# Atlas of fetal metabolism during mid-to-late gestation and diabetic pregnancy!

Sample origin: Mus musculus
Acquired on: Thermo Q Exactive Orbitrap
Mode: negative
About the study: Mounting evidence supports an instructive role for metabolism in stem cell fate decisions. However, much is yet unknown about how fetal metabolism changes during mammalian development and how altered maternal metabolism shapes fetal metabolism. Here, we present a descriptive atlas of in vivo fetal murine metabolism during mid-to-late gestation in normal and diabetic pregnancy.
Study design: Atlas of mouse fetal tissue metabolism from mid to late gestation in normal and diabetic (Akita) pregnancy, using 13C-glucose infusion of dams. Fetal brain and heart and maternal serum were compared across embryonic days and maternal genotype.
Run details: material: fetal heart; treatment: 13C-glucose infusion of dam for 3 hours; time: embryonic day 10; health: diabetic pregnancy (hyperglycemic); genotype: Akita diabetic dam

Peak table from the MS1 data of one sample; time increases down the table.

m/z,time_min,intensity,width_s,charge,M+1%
134.9602,8.10,2.6e4,85,-,-
230.9861,8.10,2.5e4,184,-,-
170.0203,8.10,2.4e4,12,-,-
100.0393,8.10,2.3e4,22,-,-
315.0811,8.15,2.9e5,25,-,-
152.0109,8.15,2.9e5,22,-,-
225.0643,8.15,2.7e5,22,-,-
168.0271,8.15,2.5e5,31,-,-
427.1252,8.15,2.0e5,19,-,-
168.0423,8.15,1.9e5,22,-,-
294.0517,8.15,1.8e5,16,-,-
659.2317,8.15,1.8e5,16,1,51
135.0390,8.15,1.7e5,12,-,-
280.0358,8.15,1.6e5,19,-,-
476.1653,8.15,1.4e5,19,-,-
200.0688,8.15,1.3e5,19,-,-
441.1045,8.15,1.2e5,19,1,29
316.0844,8.15,1.2e5,25,-,-
104.0616,8.15,1.2e5,18,-,-
95.9607,8.15,1.1e5,22,-,-
317.0879,8.15,1.1e5,22,1,33
365.1247,8.15,8.0e4,19,-,-
478.1716,8.15,7.9e4,15,-,-
477.1684,8.15,7.8e4,19,-,-
357.1339,8.15,7.1e4,25,-,-
695.2452,8.15,7.0e4,12,-,-
98.9727,8.15,6.8e4,19,-,-
397.1301,8.15,5.6e4,25,-,-
170.0337,8.15,5.3e4,31,-,-
500.1542,8.15,5.1e4,12,-,-
842.2985,8.15,4.9e4,12,-,-
117.0547,8.15,4.5e4,25,-,-
280.0207,8.15,4.4e4,19,-,-
512.1779,8.15,4.0e4,12,-,-
184.9891,8.15,3.6e4,53,-,-
149.0488,8.15,3.6e4,12,-,-
548.1906,8.15,3.6e4,12,-,-
242.0798,8.15,3.5e4,12,-,-
202.0030,8.15,3.4e4,28,-,-
154.0258,8.15,3.4e4,41,-,-
144.0658,8.15,3.4e4,53,-,-
407.0891,8.15,3.4e4,16,-,-
219.0509,8.15,3.4e4,47,-,-
105.0650,8.15,3.3e4,12,-,-
349.1203,8.15,3.0e4,25,-,-
186.0252,8.15,2.9e4,25,-,-
146.0239,8.20,2.4e5,16,-,-
145.9993,8.20,1.4e5,22,-,-
211.0244,8.20,1.2e5,25,-,-
228.0641,8.20,1.1e5,22,-,-
498.1478,8.20,7.4e4,22,-,-
174.1013,8.20,7.3e4,22,-,-
174.0127,8.20,7.2e4,19,-,-
169.0303,8.20,5.6e4,31,-,-
180.9515,8.20,5.5e4,35,-,-
247.0935,8.20,5.0e4,28,-,-
96.9711,8.20,4.1e4,22,-,-
245.0564,8.20,4.0e4,16,-,-
244.0215,8.20,3.7e4,12,-,-
468.1295,8.20,3.5e4,16,-,-
127.0390,8.20,2.6e4,19,-,-
243.9597,8.20,2.1e4,16,-,-
84.0080,8.25,2.4e5,449,-,-
159.0291,8.25,2.2e5,32,-,-
146.0521,8.25,1.5e5,25,-,-
297.0828,8.25,1.2e5,25,-,-
132.0333,8.25,9.7e4,16,-,-
175.0372,8.25,8.5e4,19,-,-
131.0816,8.25,7.0e4,19,-,-
267.0725,8.25,6.4e4,44,-,-
283.1051,8.25,4.2e4,16,-,-
266.0414,8.25,3.8e4,28,-,-
213.0165,8.25,3.6e4,22,-,-
343.0913,8.25,3.4e4,16,-,-
382.1004,8.25,3.3e4,13,-,-
283.0983,8.25,3.0e4,12,-,-
534.1596,8.25,2.9e4,12,-,-
224.0827,8.25,2.8e4,419,-,-
315.0962,8.31,3.3e5,16,1,33
114.0186,8.31,2.5e5,22,1,14
301.0655,8.31,2.4e5,16,-,-
334.1258,8.31,1.8e5,19,-,-
302.0690,8.31,1.2e5,16,-,-
174.0336,8.31,1.1e5,16,-,-
303.0722,8.31,1.0e5,16,-,-
132.0106,8.31,7.7e4,19,-,-
132.0360,8.31,6.9e4,16,-,-
321.0876,8.31,6.5e4,25,-,-
133.0263,8.31,6.5e4,19,-,-
174.0685,8.31,6.4e4,16,-,-
462.1494,8.31,4.7e4,13,-,-
182.9745,8.31,4.4e4,481,-,-
357.1064,8.31,4.4e4,13,-,-
343.1273,8.31,4.3e4,16,-,-
427.0887,8.31,4.1e4,13,-,-
132.0213,8.31,3.9e4,16,-,-
152.0345,8.31,3.6e4,507,-,-
136.0396,8.31,3.4e4,82,-,-
181.0137,8.36,2.8e5,29,-,-
174.0158,8.36,1.5e5,29,-,-
